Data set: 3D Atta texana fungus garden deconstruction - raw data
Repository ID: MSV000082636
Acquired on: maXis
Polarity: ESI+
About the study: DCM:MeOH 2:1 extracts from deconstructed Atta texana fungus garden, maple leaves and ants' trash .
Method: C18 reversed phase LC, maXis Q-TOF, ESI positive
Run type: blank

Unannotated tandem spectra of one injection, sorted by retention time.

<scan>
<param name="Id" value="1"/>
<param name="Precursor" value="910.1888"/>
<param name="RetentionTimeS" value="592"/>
<mzs>167.055 225.044 237.077 239.098 299.060 594.939 595.944 608.990 609.987 610.988 683.013 714.054 801.124 802.128</mzs>
<intensities>100 19 19 37 26 18 13 27 19 32 18 12 14 15</intensities>
</scan>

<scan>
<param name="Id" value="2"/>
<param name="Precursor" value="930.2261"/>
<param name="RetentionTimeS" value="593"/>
<mzs>299.062 301.060 355.070 356.071 357.068 358.068 359.029 360.030 361.026 371.101 372.102 373.098 431.087 930.225</mzs>
<intensities>22 12 42 31 40 14 18 12 16 17 11 17 16 100</intensities>
</scan>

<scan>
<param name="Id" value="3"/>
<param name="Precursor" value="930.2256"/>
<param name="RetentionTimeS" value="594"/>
<mzs>223.063 285.008 299.063 300.063 301.061 355.069 356.069 357.068 358.068 359.027 360.029 361.025 431.085 930.228</mzs>
<intensities>15 15 26 16 17 50 37 49 18 24 20 25 16 100</intensities>
</scan>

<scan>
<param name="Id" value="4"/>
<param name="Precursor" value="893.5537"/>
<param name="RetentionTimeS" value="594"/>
<mzs>225.042 239.093 299.060 359.029 539.241 540.245 541.247 615.255 616.254 893.551</mzs>
<intensities>6 6 6 8 100 40 7 21 8 15</intensities>
</scan>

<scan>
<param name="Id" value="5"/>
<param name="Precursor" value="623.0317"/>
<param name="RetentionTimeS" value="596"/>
<mzs>329.959 351.961 353.960 393.968 413.977 415.974 455.993 457.979 475.989 477.989 540.008 541.001 558.014 623.034</mzs>
<intensities>12 10 12 29 27 19 17 15 28 39 93 11 41 100</intensities>
</scan>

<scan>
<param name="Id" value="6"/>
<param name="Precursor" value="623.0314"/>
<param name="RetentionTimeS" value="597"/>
<mzs>269.933 331.952 351.960 353.955 393.970 413.974 415.972 455.982 475.993 477.988 540.006 541.015 558.016 623.032</mzs>
<intensities>11 22 11 8 30 14 15 18 23 33 71 14 21 100</intensities>
</scan>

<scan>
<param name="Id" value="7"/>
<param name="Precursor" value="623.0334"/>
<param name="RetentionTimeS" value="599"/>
<mzs>204.976 287.949 349.969 393.969 413.980 415.975 455.988 457.985 475.996 477.992 496.001 540.005 558.017 623.032</mzs>
<intensities>8 7 8 30 16 16 19 13 25 30 8 100 15 84</intensities>
</scan>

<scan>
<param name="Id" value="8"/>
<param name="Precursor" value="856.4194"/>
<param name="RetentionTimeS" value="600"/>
<mzs>372.883 373.878 374.880 390.894 392.887 396.919 397.917 414.929 415.928 416.929 432.943 438.966 456.977 481.012</mzs>
<intensities>85 19 23 95 18 66 18 100 32 17 18 31 55 24</intensities>
</scan>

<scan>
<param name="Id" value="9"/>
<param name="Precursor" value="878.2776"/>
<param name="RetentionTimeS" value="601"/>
<mzs>149.046 167.055 168.057 225.041 239.095 240.094 299.064 415.040 475.003 478.963 549.020 550.021 637.085 639.092</mzs>
<intensities>27 95 26 29 100 21 36 39 44 35 35 24 23 20</intensities>
</scan>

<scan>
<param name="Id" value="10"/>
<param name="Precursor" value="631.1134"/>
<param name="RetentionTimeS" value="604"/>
<mzs>167.143 257.239 309.271 448.319 586.575 631.115</mzs>
<intensities>4 4 4 3 4 100</intensities>
</scan>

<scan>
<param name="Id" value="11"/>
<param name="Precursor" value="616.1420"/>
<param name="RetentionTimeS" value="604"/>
<mzs>167.055 239.094 240.095 241.092 286.011 287.008 299.061 300.062 301.059 356.071 357.068 358.068 359.067 616.141</mzs>
<intensities>47 52 44 52 29 39 31 35 55 44 100 80 42 77</intensities>
</scan>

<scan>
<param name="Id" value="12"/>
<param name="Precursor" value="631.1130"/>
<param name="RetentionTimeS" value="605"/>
<mzs>107.086 169.047 199.164 206.088 223.063 239.190 295.246 493.211 629.497 631.110</mzs>
<intensities>6 5 5 5 5 5 5 4 5 100</intensities>
</scan>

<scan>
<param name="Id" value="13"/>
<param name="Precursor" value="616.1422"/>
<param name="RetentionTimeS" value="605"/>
<mzs>167.055 239.096 240.095 241.092 285.010 287.007 300.062 301.058 302.061 356.070 357.068 358.067 359.065 616.140</mzs>
<intensities>47 51 44 56 32 58 34 60 31 51 100 82 42 100</intensities>
</scan>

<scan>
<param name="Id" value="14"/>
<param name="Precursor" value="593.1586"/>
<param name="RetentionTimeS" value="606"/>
<mzs>167.055 239.094 240.096 266.998 285.009 286.010 287.006 299.060 300.062 303.021 344.977 355.068 356.072 418.997</mzs>
<intensities>62 87 29 24 100 28 17 93 18 39 15 67 25 35</intensities>
</scan>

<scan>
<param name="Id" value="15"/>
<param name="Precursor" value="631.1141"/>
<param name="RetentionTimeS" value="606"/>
<mzs>135.118 380.974 425.057 629.407 631.115</mzs>
<intensities>5 5 4 5 100</intensities>
</scan>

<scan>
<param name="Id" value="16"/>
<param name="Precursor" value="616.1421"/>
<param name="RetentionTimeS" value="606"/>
<mzs>167.056 239.095 240.095 241.093 287.009 299.061 300.062 301.061 355.070 356.071 357.069 358.069 359.064 616.141</mzs>
<intensities>37 46 39 54 46 41 38 51 30 54 100 76 40 93</intensities>
</scan>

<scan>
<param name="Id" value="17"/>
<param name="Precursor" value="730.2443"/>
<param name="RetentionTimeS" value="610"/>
<mzs>237.079 238.080 239.076</mzs>
<intensities>100 18 11</intensities>
</scan>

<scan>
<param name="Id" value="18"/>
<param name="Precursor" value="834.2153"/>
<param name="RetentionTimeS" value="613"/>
<mzs>223.063 224.065 225.044 281.054 297.084 299.062 355.071 356.074 357.067 359.027 371.104 372.099 373.089 429.088</mzs>
<intensities>50 13 18 19 12 56 100 23 19 56 32 12 16 14</intensities>
</scan>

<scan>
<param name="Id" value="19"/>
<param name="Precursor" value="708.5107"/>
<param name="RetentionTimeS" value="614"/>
<mzs>439.202 440.209 495.265 496.270 497.273 551.328 552.333 553.336 607.391 608.395 609.401 663.455 664.458 665.450</mzs>
<intensities>21 6 100 26 5 89 35 7 62 29 5 41 14 4</intensities>
</scan>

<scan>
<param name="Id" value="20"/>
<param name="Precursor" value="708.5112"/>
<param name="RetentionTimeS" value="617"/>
<mzs>439.202 440.209 495.266 496.266 497.273 551.327 552.332 553.340 607.389 608.395 609.393 663.453 664.454 665.457</mzs>
<intensities>31 5 100 34 5 98 44 8 81 31 9 48 22 7</intensities>
</scan>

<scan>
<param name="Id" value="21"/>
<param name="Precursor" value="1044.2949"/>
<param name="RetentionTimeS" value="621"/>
<mzs>167.054 221.082 225.041 239.096 240.094 299.062 300.067 534.971 594.931 608.994 668.952 683.003 684.014 757.023</mzs>
<intensities>83 19 21 100 25 26 18 29 25 18 27 21 24 23</intensities>
</scan>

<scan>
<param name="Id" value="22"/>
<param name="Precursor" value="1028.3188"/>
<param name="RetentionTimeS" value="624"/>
<mzs>299.061 355.069 356.072 359.031 371.102 373.079 429.093 467.104 507.100 541.125 542.122 543.121 615.142 617.130</mzs>
<intensities>29 72 16 24 55 25 24 29 25 100 65 53 27 16</intensities>
</scan>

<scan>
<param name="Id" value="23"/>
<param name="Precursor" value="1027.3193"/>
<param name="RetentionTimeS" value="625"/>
<mzs>223.064 299.066 355.070 357.069 359.029 371.101 429.094 430.085 445.121 467.103 541.120 542.121 543.123 615.136</mzs>
<intensities>21 30 53 21 22 44 28 21 22 29 100 73 45 26</intensities>
</scan>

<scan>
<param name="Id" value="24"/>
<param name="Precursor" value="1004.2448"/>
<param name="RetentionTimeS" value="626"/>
<mzs>299.063 355.070 356.072 357.069 359.029 360.030 361.027 371.101 372.102 373.098 429.090 430.090 431.087 1004.248</mzs>
<intensities>44 91 64 67 37 26 30 40 25 34 25 24 27 100</intensities>
</scan>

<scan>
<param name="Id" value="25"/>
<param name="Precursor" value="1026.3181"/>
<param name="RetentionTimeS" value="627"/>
<mzs>239.092 299.061 355.067 359.028 371.098 429.089 467.098 468.103 507.093 541.120 542.124 543.116 544.119 615.134</mzs>
<intensities>21 18 40 31 40 24 24 20 24 100 37 38 18 25</intensities>
</scan>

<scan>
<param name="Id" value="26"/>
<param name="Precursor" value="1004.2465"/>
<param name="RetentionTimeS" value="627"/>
<mzs>299.062 300.062 355.070 356.071 357.068 359.029 361.028 371.101 372.101 373.098 429.088 430.091 431.088 1004.245</mzs>
<intensities>49 29 95 65 80 48 36 42 33 39 29 28 33 100</intensities>
</scan>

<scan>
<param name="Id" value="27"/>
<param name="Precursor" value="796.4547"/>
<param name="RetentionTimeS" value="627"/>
<mzs>294.907 295.900 296.906 312.915 314.916 336.952 354.966 379.001 380.006 397.014 421.046 439.057 441.047 463.089</mzs>
<intensities>100 15 12 22 11 35 32 22 14 21 14 20 11 12</intensities>
</scan>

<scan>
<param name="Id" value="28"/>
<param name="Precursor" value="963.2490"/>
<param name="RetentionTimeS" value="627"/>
<mzs>167.055 225.041 226.039 239.096 299.060 300.065 301.056 355.067 356.070 359.029 360.027 373.083 415.031 429.090</mzs>
<intensities>44 35 19 72 100 22 20 49 18 77 30 21 20 24</intensities>
</scan>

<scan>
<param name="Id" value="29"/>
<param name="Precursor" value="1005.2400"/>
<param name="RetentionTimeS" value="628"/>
<mzs>223.061 239.093 299.061 300.068 301.062 355.069 356.071 357.068 358.067 361.027 371.099 373.103 1003.239 1005.247</mzs>
<intensities>20 21 18 30 25 48 39 61 22 20 29 19 100 85</intensities>
</scan>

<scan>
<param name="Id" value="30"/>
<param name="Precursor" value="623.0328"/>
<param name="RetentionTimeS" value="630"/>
<mzs>282.277 289.943 331.955 333.947 393.970 413.980 415.971 455.980 475.997 477.982 540.005 540.992 558.019 623.034</mzs>
<intensities>13 13 14 10 39 21 17 15 23 42 80 10 35 100</intensities>
</scan>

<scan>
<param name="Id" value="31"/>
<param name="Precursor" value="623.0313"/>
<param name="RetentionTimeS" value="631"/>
<mzs>269.931 331.955 349.956 353.952 393.968 413.981 415.980 455.990 475.990 477.996 540.006 558.015 559.027 623.032</mzs>
<intensities>11 14 10 10 39 14 12 28 21 37 66 28 9 100</intensities>
</scan>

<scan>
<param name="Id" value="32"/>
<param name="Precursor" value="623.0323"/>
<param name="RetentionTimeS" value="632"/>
<mzs>290.922 292.922 331.955 393.971 415.971 455.991 457.974 475.989 477.986 478.995 540.008 541.007 558.014 623.028</mzs>
<intensities>9 10 12 23 20 19 12 15 47 12 100 12 26 84</intensities>
</scan>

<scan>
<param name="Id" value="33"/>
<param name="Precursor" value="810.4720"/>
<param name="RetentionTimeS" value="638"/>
<mzs>294.907 295.905 312.917 336.951 337.946 350.965 351.968 354.963 368.984 369.982 379.005 393.014 397.014 411.026</mzs>
<intensities>100 20 23 36 14 23 17 46 31 14 17 25 16 22</intensities>
</scan>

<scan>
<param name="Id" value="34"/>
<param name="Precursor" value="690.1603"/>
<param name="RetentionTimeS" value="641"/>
<mzs>167.054 225.043 239.094 240.095 241.093 357.068 359.029 360.029 361.026 362.027 363.025 431.087 432.085 690.158</mzs>
<intensities>31 41 43 30 32 45 49 55 100 53 27 35 38 70</intensities>
</scan>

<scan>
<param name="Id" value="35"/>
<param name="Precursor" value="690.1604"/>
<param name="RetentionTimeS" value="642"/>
<mzs>167.056 225.043 239.094 241.091 356.071 357.066 358.068 359.027 360.029 361.026 362.026 431.086 432.086 690.157</mzs>
<intensities>38 37 43 42 28 40 31 42 59 100 50 42 34 75</intensities>
</scan>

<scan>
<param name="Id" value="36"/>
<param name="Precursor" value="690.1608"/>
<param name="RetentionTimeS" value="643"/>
<mzs>167.055 225.044 227.040 239.095 240.096 241.093 357.069 359.028 360.028 361.027 362.027 431.086 432.088 690.159</mzs>
<intensities>53 46 32 55 43 39 47 54 69 100 61 41 34 88</intensities>
</scan>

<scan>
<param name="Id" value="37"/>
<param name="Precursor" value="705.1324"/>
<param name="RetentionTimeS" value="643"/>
<mzs>111.081 170.085 185.022 280.074 640.241 705.127</mzs>
<intensities>8 6 6 6 6 100</intensities>
</scan>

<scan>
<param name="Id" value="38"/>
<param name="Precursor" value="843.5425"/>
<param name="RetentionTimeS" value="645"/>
<mzs>491.196 503.243 504.247 521.255 565.246 566.250 567.248</mzs>
<intensities>4 58 28 14 100 26 8</intensities>
</scan>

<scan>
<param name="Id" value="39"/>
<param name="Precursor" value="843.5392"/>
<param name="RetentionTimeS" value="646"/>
<mzs>503.243 504.250 521.247 522.261 565.247 566.249 567.251 843.547</mzs>
<intensities>53 22 6 8 100 37 5 10</intensities>
</scan>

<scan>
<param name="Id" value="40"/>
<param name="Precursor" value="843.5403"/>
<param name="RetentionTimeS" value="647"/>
<mzs>492.218 503.242 504.251 521.257 522.260 565.243 566.250 567.247 843.544</mzs>
<intensities>4 66 19 14 6 100 34 7 6</intensities>
</scan>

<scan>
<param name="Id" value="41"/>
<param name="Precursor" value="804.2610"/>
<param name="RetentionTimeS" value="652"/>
<mzs>181.072 237.078 238.081 239.077 311.098</mzs>
<intensities>5 100 19 10 6</intensities>
</scan>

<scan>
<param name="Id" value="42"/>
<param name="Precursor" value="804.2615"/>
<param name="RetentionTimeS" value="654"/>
<mzs>237.079 238.080 239.077 311.097</mzs>
<intensities>100 22 10 7</intensities>
</scan>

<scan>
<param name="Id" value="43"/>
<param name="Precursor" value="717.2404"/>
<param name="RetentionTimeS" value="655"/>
<mzs>237.079 238.080 239.078</mzs>
<intensities>100 33 17</intensities>
</scan>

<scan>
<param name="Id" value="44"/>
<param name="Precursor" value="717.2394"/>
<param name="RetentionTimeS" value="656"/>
<mzs>181.069 237.079 238.080 239.078 240.074 299.061 311.094</mzs>
<intensities>5 100 25 24 6 6 7</intensities>
</scan>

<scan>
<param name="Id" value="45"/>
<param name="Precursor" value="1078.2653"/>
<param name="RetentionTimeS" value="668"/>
<mzs>299.061 355.070 356.070 357.067 359.027 360.028 361.027 371.102 372.104 373.099 429.090 430.090 431.092 1078.264</mzs>
<intensities>47 100 62 71 40 28 26 46 31 42 28 27 29 43</intensities>
</scan>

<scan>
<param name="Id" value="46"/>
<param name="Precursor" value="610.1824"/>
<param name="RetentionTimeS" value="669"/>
<mzs>167.055 221.083 239.095 240.094 266.997 285.010 299.063 300.063 301.060 303.021 355.068 356.070 400.982 418.998</mzs>
<intensities>54 14 100 29 14 53 69 15 17 21 92 40 15 19</intensities>
</scan>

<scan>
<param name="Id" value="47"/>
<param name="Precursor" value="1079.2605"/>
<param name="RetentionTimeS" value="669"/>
<mzs>299.060 355.068 356.069 357.067 358.069 359.029 360.031 361.027 371.099 372.101 373.096 431.087 1077.266 1079.260</mzs>
<intensities>47 93 60 81 42 41 35 35 34 35 55 41 100 93</intensities>
</scan>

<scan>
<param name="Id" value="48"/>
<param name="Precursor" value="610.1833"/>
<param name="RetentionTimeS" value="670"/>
<mzs>167.056 221.084 239.096 240.095 285.008 299.060 300.059 303.020 355.071 356.072 357.067 359.030 415.035 418.999</mzs>
<intensities>34 13 91 21 63 77 19 15 100 40 30 14 18 16</intensities>
</scan>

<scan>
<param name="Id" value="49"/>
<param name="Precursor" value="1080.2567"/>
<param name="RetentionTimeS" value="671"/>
<mzs>299.061 301.062 355.069 356.071 357.065 359.063 360.025 361.028 371.096 372.101 373.094 1077.265 1078.258 1080.262</mzs>
<intensities>32 30 82 47 74 26 32 31 33 27 57 69 100 71</intensities>
</scan>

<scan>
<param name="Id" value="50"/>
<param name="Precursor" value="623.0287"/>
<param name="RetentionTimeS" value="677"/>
<mzs>270.005 289.939 333.945 393.968 395.976 413.974 415.963 455.981 456.017 475.997 477.989 540.002 558.010 623.033</mzs>
<intensities>16 14 18 29 17 27 21 27 14 17 61 100 51 77</intensities>
</scan>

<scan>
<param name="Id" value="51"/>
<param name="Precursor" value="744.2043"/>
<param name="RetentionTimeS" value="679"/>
<mzs>149.046 167.056 225.044 239.092 241.087 281.053 299.061 342.009 355.066 359.029 360.026 373.079 415.036 416.030</mzs>
<intensities>14 28 15 19 14 17 100 11 23 41 16 10 20 16</intensities>
</scan>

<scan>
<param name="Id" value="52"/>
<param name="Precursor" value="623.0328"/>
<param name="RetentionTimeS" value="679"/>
<mzs>137.994 287.946 289.945 290.921 331.954 393.969 413.974 455.995 475.996 477.986 540.008 558.016 621.427 623.030</mzs>
<intensities>13 24 14 15 18 28 16 35 22 28 97 40 15 100</intensities>
</scan>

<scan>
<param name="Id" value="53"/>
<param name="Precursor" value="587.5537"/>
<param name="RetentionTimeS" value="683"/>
<mzs>188.035 282.300 452.987 584.563 585.447 586.046 587.553</mzs>
<intensities>5 5 5 5 6 6 100</intensities>
</scan>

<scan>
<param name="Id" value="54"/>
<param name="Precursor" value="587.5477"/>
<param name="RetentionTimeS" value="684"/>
<mzs>175.032 235.000 237.003 283.264 415.247 585.085 587.553</mzs>
<intensities>4 5 4 4 5 4 100</intensities>
</scan>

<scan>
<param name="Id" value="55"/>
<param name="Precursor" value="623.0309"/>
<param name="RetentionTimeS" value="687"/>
<mzs>274.939 289.945 298.143 331.960 373.962 391.990 393.975 415.975 455.992 475.985 477.991 540.007 558.014 623.034</mzs>
<intensities>16 20 11 12 14 20 14 22 29 16 38 88 38 100</intensities>
</scan>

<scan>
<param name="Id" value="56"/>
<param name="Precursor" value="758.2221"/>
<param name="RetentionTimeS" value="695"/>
<mzs>167.055 225.042 239.094 281.050 299.061 300.063 301.059 344.977 355.069 359.028 360.029 415.037 429.088 503.107</mzs>
<intensities>37 25 42 11 100 27 12 11 26 55 18 29 20 12</intensities>
</scan>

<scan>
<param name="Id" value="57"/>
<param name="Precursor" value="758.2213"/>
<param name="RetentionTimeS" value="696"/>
<mzs>167.055 225.043 239.095 281.051 299.062 300.062 301.060 344.976 355.071 359.029 360.029 361.028 415.037 429.089</mzs>
<intensities>46 29 44 14 100 24 13 12 29 58 18 12 28 17</intensities>
</scan>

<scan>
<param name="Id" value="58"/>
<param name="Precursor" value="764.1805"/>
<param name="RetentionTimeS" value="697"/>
<mzs>167.056 225.043 239.095 241.094 299.061 300.064 301.059 302.061 357.069 359.030 360.030 361.027 417.035 764.179</mzs>
<intensities>60 31 58 36 100 72 96 32 30 41 41 65 28 88</intensities>
</scan>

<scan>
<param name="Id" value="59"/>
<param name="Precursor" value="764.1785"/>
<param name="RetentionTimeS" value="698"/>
<mzs>167.055 225.041 239.094 240.095 299.061 300.061 301.058 357.069 359.027 360.027 361.026 362.026 417.034 764.175</mzs>
<intensities>56 53 64 36 100 71 95 35 45 39 68 31 40 82</intensities>
</scan>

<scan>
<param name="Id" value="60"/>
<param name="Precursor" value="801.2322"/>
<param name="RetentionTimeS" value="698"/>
<mzs>167.055 225.042 239.094 281.051 299.061 300.060 301.057 355.070 359.028 360.026 361.027 415.038 416.038 429.088</mzs>
<intensities>53 28 40 12 100 22 12 23 45 11 11 27 11 14</intensities>
</scan>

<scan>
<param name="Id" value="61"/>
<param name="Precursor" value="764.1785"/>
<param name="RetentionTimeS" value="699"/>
<mzs>167.055 225.042 239.094 240.095 241.093 299.062 300.062 301.059 357.068 359.028 360.028 361.026 417.034 764.179</mzs>
<intensities>65 30 51 26 26 100 61 77 25 36 25 52 31 61</intensities>
</scan>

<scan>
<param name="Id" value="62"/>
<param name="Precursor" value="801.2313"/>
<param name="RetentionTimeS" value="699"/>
<mzs>167.056 225.040 239.095 240.096 281.051 299.060 300.061 301.058 344.974 355.069 359.028 360.028 415.032 429.087</mzs>
<intensities>42 17 36 10 12 100 29 11 12 12 46 15 28 14</intensities>
</scan>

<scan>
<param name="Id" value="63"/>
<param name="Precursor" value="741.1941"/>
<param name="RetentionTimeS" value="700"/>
<mzs>167.056 225.042 239.095 281.049 285.010 299.061 300.059 301.052 341.024 344.977 359.028 360.029 415.034 429.084</mzs>
<intensities>48 16 41 24 14 100 61 16 19 34 93 26 25 14</intensities>
</scan>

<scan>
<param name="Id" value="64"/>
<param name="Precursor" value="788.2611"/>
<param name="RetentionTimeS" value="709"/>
<mzs>223.066 225.046 237.079 238.079 239.083 311.101 720.593</mzs>
<intensities>5 6 100 22 12 6 5</intensities>
</scan>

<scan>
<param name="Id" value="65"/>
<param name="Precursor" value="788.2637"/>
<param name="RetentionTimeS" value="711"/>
<mzs>237.079 238.080 239.080 311.100</mzs>
<intensities>100 23 12 5</intensities>
</scan>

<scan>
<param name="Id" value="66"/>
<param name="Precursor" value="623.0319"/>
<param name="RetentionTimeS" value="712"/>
<mzs>95.085 287.947 289.941 393.973 413.970 455.998 457.968 475.992 477.997 478.973 510.476 540.003 558.014 623.035</mzs>
<intensities>11 11 13 39 24 24 12 17 14 16 10 100 36 84</intensities>
</scan>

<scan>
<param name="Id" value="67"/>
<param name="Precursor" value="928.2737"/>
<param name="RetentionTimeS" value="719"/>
<mzs>285.012 299.062 300.062 301.061 355.070 356.071 357.066 358.071 359.030 360.032 361.025 371.101 373.096 431.090</mzs>
<intensities>35 54 37 34 93 57 100 40 43 36 35 32 32 32</intensities>
</scan>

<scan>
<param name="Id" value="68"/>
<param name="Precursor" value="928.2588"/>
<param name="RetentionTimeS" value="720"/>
<mzs>167.055 223.065 225.043 285.009 299.064 301.057 355.071 356.068 357.070 358.068 359.028 360.032 361.025 373.098</mzs>
<intensities>24 24 31 25 50 31 100 70 66 26 56 23 43 55</intensities>
</scan>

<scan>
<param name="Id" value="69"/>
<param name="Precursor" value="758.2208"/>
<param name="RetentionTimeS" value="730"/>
<mzs>149.045 167.056 225.042 239.095 281.049 299.062 300.063 301.061 344.973 355.071 359.027 360.029 415.036 429.086</mzs>
<intensities>14 42 25 69 14 100 25 15 13 21 55 23 29 14</intensities>
</scan>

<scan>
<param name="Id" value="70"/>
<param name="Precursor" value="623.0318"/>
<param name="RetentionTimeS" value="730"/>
<mzs>289.941 331.952 351.959 393.969 413.978 415.972 455.987 457.978 475.993 477.992 540.005 541.014 558.015 623.030</mzs>
<intensities>7 15 11 30 22 17 16 11 21 39 100 9 27 92</intensities>
</scan>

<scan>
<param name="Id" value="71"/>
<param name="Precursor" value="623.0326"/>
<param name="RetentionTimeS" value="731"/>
<mzs>204.975 289.941 331.957 351.956 393.971 413.976 415.972 455.987 475.996 477.991 540.007 541.015 558.018 623.034</mzs>
<intensities>9 10 15 10 24 18 14 27 28 39 100 11 32 86</intensities>
</scan>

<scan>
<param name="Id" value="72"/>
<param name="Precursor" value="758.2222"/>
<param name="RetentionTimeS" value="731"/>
<mzs>167.056 184.072 225.043 239.094 281.050 299.062 300.062 301.060 344.976 355.071 359.030 360.028 415.036 429.087</mzs>
<intensities>34 16 30 42 13 100 27 17 12 20 60 18 30 15</intensities>
</scan>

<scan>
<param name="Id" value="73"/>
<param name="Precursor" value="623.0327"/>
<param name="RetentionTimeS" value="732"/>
<mzs>289.945 331.954 353.955 393.972 413.975 415.971 455.988 457.987 475.991 477.991 540.008 541.012 558.016 623.033</mzs>
<intensities>9 11 7 21 20 13 20 9 26 39 100 13 36 83</intensities>
</scan>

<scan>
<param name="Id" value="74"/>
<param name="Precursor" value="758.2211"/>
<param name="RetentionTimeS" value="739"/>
<mzs>167.056 225.043 239.095 281.052 299.062 300.064 301.059 344.977 355.071 359.029 360.028 415.038 429.089 503.108</mzs>
<intensities>39 25 50 16 100 30 12 16 30 58 23 29 19 13</intensities>
</scan>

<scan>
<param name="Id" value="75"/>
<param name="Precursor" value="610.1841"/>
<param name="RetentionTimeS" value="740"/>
<mzs>167.056 239.096 240.095 281.049 285.011 299.061 300.065 303.020 344.977 355.070 356.072 357.066 373.079 418.994</mzs>
<intensities>48 83 22 13 64 67 18 28 20 100 32 20 21 21</intensities>
</scan>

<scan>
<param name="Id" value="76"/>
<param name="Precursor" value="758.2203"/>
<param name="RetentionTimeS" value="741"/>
<mzs>167.055 225.043 239.095 281.051 299.061 300.062 301.060 355.071 356.070 359.028 360.029 415.038 429.091 503.108</mzs>
<intensities>37 31 44 13 100 22 14 28 11 56 14 26 16 11</intensities>
</scan>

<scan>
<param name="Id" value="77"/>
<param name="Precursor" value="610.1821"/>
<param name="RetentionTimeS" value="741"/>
<mzs>149.044 167.055 221.085 239.095 240.097 285.008 299.062 300.061 303.021 344.970 355.070 356.069 357.066 418.996</mzs>
<intensities>22 65 15 77 16 68 84 29 25 18 100 59 40 26</intensities>
</scan>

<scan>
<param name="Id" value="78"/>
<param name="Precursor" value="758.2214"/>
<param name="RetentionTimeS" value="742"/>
<mzs>167.055 225.043 239.095 281.051 299.061 300.062 301.059 355.070 359.028 360.028 361.026 415.037 429.088 503.108</mzs>
<intensities>49 27 47 13 100 28 15 30 62 21 11 27 16 12</intensities>
</scan>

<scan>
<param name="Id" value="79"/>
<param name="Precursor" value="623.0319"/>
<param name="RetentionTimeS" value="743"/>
<mzs>289.941 331.953 351.958 393.971 413.976 415.970 455.987 457.985 475.995 477.989 540.005 541.010 558.016 623.032</mzs>
<intensities>6 11 8 23 16 18 22 7 21 40 100 13 34 92</intensities>
</scan>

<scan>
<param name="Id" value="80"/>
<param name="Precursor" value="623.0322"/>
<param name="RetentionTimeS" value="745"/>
<mzs>289.943 329.957 331.953 351.958 393.972 413.976 415.973 455.987 475.993 477.989 540.005 541.008 558.016 623.032</mzs>
<intensities>6 6 10 9 19 15 15 17 22 37 100 12 29 88</intensities>
</scan>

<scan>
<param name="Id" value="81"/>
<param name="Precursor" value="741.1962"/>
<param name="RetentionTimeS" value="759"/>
<mzs>167.054 225.040 239.095 281.054 299.063 300.061 341.015 344.976 355.074 359.028 360.029 361.025 415.033 429.083</mzs>
<intensities>52 25 36 17 100 35 10 17 10 51 22 14 23 11</intensities>
</scan>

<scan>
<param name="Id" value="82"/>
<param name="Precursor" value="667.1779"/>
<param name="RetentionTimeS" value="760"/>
<mzs>167.055 225.043 239.094 285.014 299.061 341.022 355.069 359.027 360.028 361.027 477.992 540.003 622.028 623.030</mzs>
<intensities>10 11 15 8 9 5 8 31 10 8 6 7 100 18</intensities>
</scan>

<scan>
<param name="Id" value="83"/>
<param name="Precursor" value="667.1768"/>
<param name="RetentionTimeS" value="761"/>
<mzs>167.056 225.043 239.095 285.011 299.059 341.016 342.995 355.072 359.029 360.027 361.028 540.011 622.030 623.033</mzs>
<intensities>15 12 18 11 10 8 5 10 36 11 8 8 100 15</intensities>
</scan>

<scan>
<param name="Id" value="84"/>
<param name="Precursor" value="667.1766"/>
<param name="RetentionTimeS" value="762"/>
<mzs>167.055 225.044 239.094 285.010 299.062 341.018 359.028 360.030 540.005 602.021 622.029 623.030</mzs>
<intensities>14 11 9 6 8 5 26 12 7 6 100 11</intensities>
</scan>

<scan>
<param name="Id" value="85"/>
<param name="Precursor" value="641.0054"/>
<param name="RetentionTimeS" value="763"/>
<mzs>237.075 304.927 337.006 356.081 455.982 471.196 482.291 504.513 518.012 551.407 580.770 602.018 603.021 622.107</mzs>
<intensities>12 10 9 10 11 9 10 10 10 15 14 100 15 10</intensities>
</scan>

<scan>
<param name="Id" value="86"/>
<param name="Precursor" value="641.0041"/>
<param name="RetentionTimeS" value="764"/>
<mzs>155.017 210.922 220.868 237.084 238.082 250.936 307.077 457.081 525.887 552.335 582.018 602.029 622.036 641.006</mzs>
<intensities>13 11 11 15 11 12 10 10 11 10 11 100 14 17</intensities>
</scan>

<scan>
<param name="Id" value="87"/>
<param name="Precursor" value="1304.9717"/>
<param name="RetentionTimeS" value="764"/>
<mzs>550.130 622.022 623.030 683.955 684.955 685.962 701.960 702.974 703.961 704.959 724.972 1151.273 1199.073 1304.981</mzs>
<intensities>5 17 5 12 7 13 100 12 43 12 7 6 5 20</intensities>
</scan>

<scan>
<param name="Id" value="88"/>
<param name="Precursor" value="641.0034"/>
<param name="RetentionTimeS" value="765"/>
<mzs>112.049 215.927 237.080 300.987 436.684 505.696 527.508 541.008 553.191 602.022 603.020 615.943 622.032 641.008</mzs>
<intensities>13 13 39 14 14 11 12 15 13 100 27 13 22 12</intensities>
</scan>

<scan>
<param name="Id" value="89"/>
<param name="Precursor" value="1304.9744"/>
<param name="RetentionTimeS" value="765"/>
<mzs>622.022 685.962 701.961 702.970 703.964 704.954 704.990 711.961 713.971 724.983 725.982 985.773 1039.487 1304.977</mzs>
<intensities>23 9 100 22 49 7 9 19 7 8 5 5 5 19</intensities>
</scan>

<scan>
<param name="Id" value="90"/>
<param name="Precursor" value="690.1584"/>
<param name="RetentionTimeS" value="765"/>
<mzs>167.054 225.044 239.091 240.096 301.054 357.063 360.032 361.026 363.026 477.990 540.003 582.014 602.021 690.160</mzs>
<intensities>37 42 32 32 35 39 56 98 30 36 50 28 94 100</intensities>
</scan>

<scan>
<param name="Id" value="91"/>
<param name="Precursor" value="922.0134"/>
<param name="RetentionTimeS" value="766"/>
<mzs>160.969 282.879 301.139 316.870 319.930 609.719 622.020 632.434 705.984 711.925 723.824 824.795 853.945 922.006</mzs>
<intensities>13 9 9 9 7 6 23 8 8 7 6 8 7 100</intensities>
</scan>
